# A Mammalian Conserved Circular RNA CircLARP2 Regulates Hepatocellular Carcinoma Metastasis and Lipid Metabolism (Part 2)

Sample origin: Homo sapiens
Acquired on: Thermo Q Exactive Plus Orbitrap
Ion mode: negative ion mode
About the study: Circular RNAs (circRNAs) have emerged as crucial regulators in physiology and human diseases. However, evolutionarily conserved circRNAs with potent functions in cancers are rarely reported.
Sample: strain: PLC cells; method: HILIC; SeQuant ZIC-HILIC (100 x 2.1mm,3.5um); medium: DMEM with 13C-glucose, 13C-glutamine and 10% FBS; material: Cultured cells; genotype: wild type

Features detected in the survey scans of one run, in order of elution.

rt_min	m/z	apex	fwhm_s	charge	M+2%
7.81	312.909	8.3e5	34	-	-
7.81	606.856	6.1e5	34	-	-
7.81	860.848	4.9e5	33	-	-
7.81	385.939	4.9e5	58	-	-
7.81	362.938	4.8e5	51	-	-
7.81	674.843	4.4e5	32	-	-
7.81	132.942	2.8e5	12	-	-
7.81	580.866	2.7e5	37	-	-
7.81	657.889	2.5e5	38	-	-
7.81	388.858	2.0e5	31	-	-
7.81	810.819	2.0e5	32	-	-
7.81	482.837	1.9e5	16	-	-
7.81	716.841	1.5e5	36	-	-
7.81	226.963	8.1e5	55	-	-
7.81	294.950	2.8e5	35	-	-
7.81	850.819	2.4e5	32	1	-
7.81	196.937	1.5e5	44	-	-
7.82	324.877	2.5e5	35	-	-
7.82	568.840	1.8e5	13	-	-
7.82	102.957	8.1e5	23	-	-
7.83	265.950	2.1e5	44	-	-
7.84	335.907	2.0e5	46	-	-
7.84	537.901	1.5e5	32	-	-
7.85	313.909	2.1e5	27	-	-
7.85	664.815	1.5e5	33	-	-
7.86	200.859	1.0e6	41	-	-
7.86	144.923	4.0e5	6	-	-
7.86	201.859	2.5e5	29	-	-
7.86	403.895	2.0e5	46	-	-
7.86	469.913	1.6e5	34	-	-
7.88	444.891	3.0e5	36	-	-
7.88	296.890	2.1e5	39	-	-
7.89	918.807	1.7e5	33	-	-
7.89	539.870	1.7e5	34	-	-
7.89	804.816	2.1e5	25	1	-
7.90	648.854	2.5e5	35	-	-
7.91	308.916	5.6e5	57	-	-
7.91	512.879	3.1e5	38	-	-
7.91	736.829	2.9e5	34	1	-
7.91	410.860	2.2e5	29	-	-
7.92	333.938	2.6e5	44	-	-
7.93	792.860	8.2e5	37	-	-
7.93	134.047	1.5e5	40	-	-
7.93	288.953	1.7e5	31	-	-
7.94	510.881	9.6e5	38	-	-
7.94	240.929	5.3e5	58	-	-
7.94	566.900	2.6e5	34	-	-
7.94	390.268	1.5e5	13	-	-
7.95	782.832	3.8e5	33	-	-
7.97	646.857	6.3e5	35	-	-
7.97	714.844	4.9e5	34	-	-
7.97	599.426	4.7e5	2	1	-
7.97	928.835	3.3e5	33	-	-
7.97	386.940	1.9e5	58	-	-
7.97	593.406	2.1e5	3	1	-
7.98	460.853	1.9e5	33	-	-
7.99	102.957	7.9e5	5	-	-
8.00	522.914	1.9e5	36	-	-
8.01	996.822	1.7e5	24	-	-
8.02	376.903	3.7e5	38	-	-
8.02	104.954	3.4e5	54	-	-
8.02	498.913	3.1e5	43	-	-
8.02	424.928	1.8e5	30	-	-
8.03	401.925	1.8e5	44	-	-
8.03	471.882	1.9e5	33	-	-
8.04	392.865	3.0e5	35	-	-
8.05	102.957	7.7e5	3	-	-
8.05	317.951	6.8e5	58	-	-
8.07	717.519	2.3e5	2	1	-
8.07	742.831	2.8e5	33	-	-
8.09	148.061	6.2e5	12	-	-
8.09	144.923	3.5e5	12	-	-
8.13	181.976	2.1e5	58	-	-
8.14	102.938	3.4e5	34	-	-
8.15	446.376	1.9e5	2	-	-
8.16	690.450	2.2e5	3	1	-
8.17	609.261	2.0e5	2	1	-
8.17	651.233	1.6e5	3	1	35
8.18	339.318	7.5e5	2	1	-
8.18	148.061	6.3e5	7	-	-
8.18	341.324	6.2e5	2	1	22
8.18	313.302	3.8e5	2	1	-
8.18	447.270	3.0e5	2	1	-
8.18	379.283	2.8e5	2	1	-
8.18	473.286	2.7e5	2	1	-
8.18	315.309	2.2e5	2	-	-
8.18	599.321	1.6e5	3	-	-
8.18	541.274	1.5e5	2	1	-
8.18	117.919	4.1e5	8	-	-
8.18	405.298	2.7e5	2	-	-
8.18	515.257	2.5e5	2	-	-
8.18	325.342	2.4e5	2	-	-
8.18	323.336	2.2e5	2	1	-
8.18	327.349	2.2e5	2	-	-
8.18	583.245	1.9e5	2	1	-
8.18	719.220	1.6e5	2	-	-
8.20	132.923	2.4e5	21	-	-
8.22	426.923	1.5e5	8	-	-
8.23	792.860	8.3e5	6	1	-
8.23	860.848	4.9e5	7	-	-
8.23	129.976	3.9e5	49	-	-
8.23	668.841	2.4e5	6	-	-
8.23	810.819	1.7e5	7	-	-
8.23	318.952	3.2e5	38	-	-
8.23	742.831	2.9e5	6	-	-
8.23	369.347	2.1e5	2	-	-
8.23	492.915	1.7e5	4	-	-
8.25	102.957	7.9e5	12	-	-
8.25	132.942	3.0e5	17	-	-
8.25	363.327	2.9e5	2	1	-
8.25	367.340	2.4e5	2	1	-
8.25	365.333	2.3e5	2	-	-
8.26	102.957	6.5e5	9	-	-
8.27	850.819	1.9e5	7	-	-
8.28	782.832	3.0e5	7	-	-
8.28	928.835	3.4e5	6	1	-
8.29	996.822	1.5e5	6	-	-
8.29	114.990	1.8e5	59	-	-
8.29	763.561	1.7e5	2	1	-
8.30	113.989	4.1e5	59	-	-
8.30	756.519	2.4e5	2	1	14
8.30	759.529	1.9e5	2	1	-
8.32	737.448	2.0e5	2	-	-
8.32	734.438	5.3e5	3	1	17
8.32	669.461	4.2e5	3	1	-
8.33	802.426	3.4e5	3	1	11
8.33	870.413	2.0e5	3	1	-
8.34	134.047	2.2e5	13	-	-
8.34	117.919	3.6e5	9	-	-
8.34	706.502	2.1e5	2	1	-
8.38	851.555	2.6e5	2	1	-
8.40	355.322	1.9e5	2	1	-
8.40	621.436	1.8e5	2	1	-
8.44	761.545	3.2e5	2	1	-
8.44	732.519	1.9e5	2	1	-
8.44	129.976	2.9e5	9	-	-
8.44	134.865	1.7e5	15	-	-
8.46	117.919	3.2e5	4	-	-
8.46	132.868	2.8e5	26	-	-
8.47	760.492	3.2e5	2	1	18
8.47	104.954	2.4e5	4	-	-
8.49	113.926	1.5e5	3	-	-
8.50	801.540	5.9e5	2	1	18
8.50	811.574	5.5e5	2	1	77
8.50	809.567	4.5e5	2	1	-
8.50	869.527	3.0e5	2	1	20
8.50	808.564	2.9e5	2	-	-
8.50	798.531	2.6e5	2	1	24
8.50	807.560	2.5e5	2	-	-
8.50	879.561	2.5e5	2	1	67
8.50	877.553	1.8e5	2	1	-
8.50	806.556	1.8e5	2	-	-
8.51	118.030	2.9e5	3	-	-
8.51	120.066	2.1e5	33	-	-
8.51	148.061	7.2e5	40	-	-
8.52	827.557	5.9e5	2	1	17
8.52	824.546	3.2e5	3	1	28
8.52	895.544	2.6e5	2	1	21
8.53	735.542	3.9e5	2	1	93
8.53	743.569	3.5e5	2	1	106
8.53	733.535	3.1e5	2	1	-
8.53	739.555	2.5e5	2	-	-
8.53	740.559	2.1e5	2	-	-
8.53	732.532	1.9e5	2	-	-
8.53	747.582	3.0e5	2	1	52
8.53	741.562	3.0e5	2	1	-
8.53	725.508	2.0e5	2	1	26
8.53	731.529	1.7e5	2	-	-
8.54	786.508	2.3e5	2	-	-
8.55	759.551	5.2e5	3	-	-
8.55	760.554	4.1e5	3	-	-
8.55	765.571	3.2e5	3	1	68
8.55	757.544	3.0e5	3	-	-
8.55	771.591	2.7e5	3	1	92
8.55	748.514	2.4e5	3	1	31
8.55	769.584	2.3e5	2	1	-
8.55	775.604	2.0e5	3	1	56
8.55	819.512	1.8e5	2	1	24
8.56	761.557	6.3e5	3	1	92
8.56	751.524	5.0e5	3	1	23
8.56	758.547	3.1e5	3	-	-
8.56	756.541	1.9e5	3	-	-
8.56	829.544	1.9e5	3	1	88
8.57	463.285	4.2e5	2	1	7
8.57	845.527	2.5e5	5	1	17
8.57	777.539	9.3e5	6	1	19
8.57	774.529	4.2e5	6	1	33
8.57	787.573	4.1e5	2	1	107
8.57	785.566	2.8e5	6	-	-
8.57	786.569	2.8e5	6	-	-
8.57	783.560	1.7e5	2	-	-
8.58	791.586	3.1e5	2	1	43
8.58	784.563	2.1e5	6	-	-
8.59	725.555	2.2e5	2	1	-
8.60	787.522	7.6e5	2	1	14
8.60	729.568	6.0e5	2	1	97
8.60	727.562	4.0e5	2	1	-
8.60	733.582	3.4e5	3	1	41
8.60	855.510	2.6e5	2	1	15
8.60	797.556	1.7e5	2	1	94
